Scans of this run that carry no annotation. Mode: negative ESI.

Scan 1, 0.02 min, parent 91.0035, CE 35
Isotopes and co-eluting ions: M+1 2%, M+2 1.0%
51.533	392
52.856	440
59.077	380
60.763	416
65.765	444
72.993	999
77.326	584

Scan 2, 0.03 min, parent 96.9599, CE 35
78.959	51
79.957	479
96.960	999

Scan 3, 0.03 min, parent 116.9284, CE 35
52.025	20
59.013	23
71.050	30
73.029	170
81.875	22
99.925	999
116.928	894

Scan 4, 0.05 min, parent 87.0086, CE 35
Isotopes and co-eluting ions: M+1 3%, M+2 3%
76.565	319
77.409	284
87.008	999

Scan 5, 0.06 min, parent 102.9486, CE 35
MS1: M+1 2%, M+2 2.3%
50.368	424
58.616	350
59.014	999
65.972	369
77.619	370
78.212	465
82.971	370
83.299	390
96.398	383

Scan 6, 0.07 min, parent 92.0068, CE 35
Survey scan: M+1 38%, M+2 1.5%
57.696	781
57.876	910
60.514	964
70.901	909
84.846	999

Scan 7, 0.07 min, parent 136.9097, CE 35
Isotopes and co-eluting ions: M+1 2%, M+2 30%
66.629	88
69.919	80
70.238	86
71.576	87
87.383	80
93.034	999

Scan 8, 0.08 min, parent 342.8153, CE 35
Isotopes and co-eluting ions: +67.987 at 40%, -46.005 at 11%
86.737	117
87.377	109
152.895	721
156.236	110
173.537	999
203.288	109
211.772	123
239.999	127

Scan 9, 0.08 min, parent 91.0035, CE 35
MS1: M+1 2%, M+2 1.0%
59.149	547
68.354	624
70.018	499
72.755	517
72.993	999
80.667	491
87.618	415
88.605	478

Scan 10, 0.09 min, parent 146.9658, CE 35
58.959	33
61.988	999
102.949	31

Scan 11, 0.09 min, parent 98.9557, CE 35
62.931	49
70.039	50
77.009	50
78.029	45
81.953	476
98.956	999

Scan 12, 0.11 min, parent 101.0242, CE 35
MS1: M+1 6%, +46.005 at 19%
52.696	661
57.034	754
64.007	557
67.452	579
81.468	643
101.024	999

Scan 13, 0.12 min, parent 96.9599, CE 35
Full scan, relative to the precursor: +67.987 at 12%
78.959	44
79.957	484
96.960	999

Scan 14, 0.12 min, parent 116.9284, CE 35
59.014	22
73.029	116
99.925	999
116.928	762

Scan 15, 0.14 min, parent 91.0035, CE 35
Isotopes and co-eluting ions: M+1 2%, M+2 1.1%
69.882	387
72.993	999
83.496	450
84.381	506

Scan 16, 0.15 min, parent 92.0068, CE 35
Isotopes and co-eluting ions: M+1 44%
52.798	630
57.063	676
59.389	845
72.168	611
72.834	631
72.993	999
76.430	701

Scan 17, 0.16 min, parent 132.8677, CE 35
70.952	107
75.009	79
87.008	204
103.018	86
120.999	89
132.867	999

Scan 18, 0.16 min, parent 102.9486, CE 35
52.596	352
57.034	535
59.014	999
63.721	309
71.634	337
74.488	382
75.529	361
89.579	362
94.509	361
100.961	333

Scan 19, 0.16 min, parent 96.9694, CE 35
78.959	100
79.957	999

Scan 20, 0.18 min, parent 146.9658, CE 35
58.959	43
61.988	999

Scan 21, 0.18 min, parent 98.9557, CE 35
51.780	50
61.806	50
63.379	46
64.695	50
77.862	50
81.819	50
81.953	572
98.956	999

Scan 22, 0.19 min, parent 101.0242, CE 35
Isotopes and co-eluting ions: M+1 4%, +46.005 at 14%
53.470	727
54.688	794
77.709	819
101.024	999

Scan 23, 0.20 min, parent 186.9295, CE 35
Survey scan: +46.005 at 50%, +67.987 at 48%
62.905	542
91.976	511
125.097	999
129.113	518
142.940	635

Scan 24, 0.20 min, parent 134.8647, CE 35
75.008	34
89.024	999
134.865	186

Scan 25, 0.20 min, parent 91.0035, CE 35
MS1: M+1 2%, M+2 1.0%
50.800	999
58.665	807
60.205	916
60.485	859
60.853	913
82.160	928

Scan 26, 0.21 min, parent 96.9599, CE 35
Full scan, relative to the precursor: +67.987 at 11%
78.959	45
79.957	450
96.960	999

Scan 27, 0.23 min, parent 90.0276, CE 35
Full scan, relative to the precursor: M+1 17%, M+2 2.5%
56.058	346
67.899	296
83.057	323
90.027	999

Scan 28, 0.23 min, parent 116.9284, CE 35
73.029	52
99.925	999
116.928	805

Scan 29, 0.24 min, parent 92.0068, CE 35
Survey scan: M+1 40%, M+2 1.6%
51.820	975
73.482	999

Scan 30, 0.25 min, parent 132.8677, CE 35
87.009	491
100.934	298
115.920	567
130.888	230
132.868	999

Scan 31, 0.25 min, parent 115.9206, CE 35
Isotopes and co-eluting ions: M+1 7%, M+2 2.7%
74.024	233
97.931	337
99.925	999
115.920	617

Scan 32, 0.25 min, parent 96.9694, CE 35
78.959	105
79.957	999

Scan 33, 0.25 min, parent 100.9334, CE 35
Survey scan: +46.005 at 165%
50.350	897
54.081	795
54.845	907
57.034	813
64.824	726
72.620	825
84.325	906
86.915	999

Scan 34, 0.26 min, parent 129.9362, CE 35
52.503	42
52.513	44
61.988	999
73.633	45
87.102	43
88.040	198
97.403	46
105.748	39
114.751	45

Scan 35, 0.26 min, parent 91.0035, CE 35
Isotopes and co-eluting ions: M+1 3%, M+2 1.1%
56.175	999
57.538	865
58.987	857
72.993	910
77.311	959

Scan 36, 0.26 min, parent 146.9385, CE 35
61.988	999
102.932	35

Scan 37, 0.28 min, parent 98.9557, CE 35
52.012	43
63.023	41
81.953	472
98.956	999

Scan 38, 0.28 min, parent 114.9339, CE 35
53.460	143
66.677	124
85.893	137
97.931	942
102.775	167
114.934	999

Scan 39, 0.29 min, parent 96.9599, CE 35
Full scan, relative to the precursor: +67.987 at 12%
78.959	47
79.957	461
96.960	999

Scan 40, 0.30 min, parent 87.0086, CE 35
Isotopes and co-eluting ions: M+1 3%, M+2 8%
58.568	214
60.512	235
63.511	270
87.008	999

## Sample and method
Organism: Homo sapiens
MS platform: Thermo Fusion Tribrid Orbitrap
Material: colon biopsy
Clinical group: non-IBD control
Treatment: none (non-IBD control)
Sample: sample source: Biopsy; chromatography: Reversed phase; ACQUITY UPLC CSH C18 (100 x 1 mm, 1.7 um); factor: Control
Title: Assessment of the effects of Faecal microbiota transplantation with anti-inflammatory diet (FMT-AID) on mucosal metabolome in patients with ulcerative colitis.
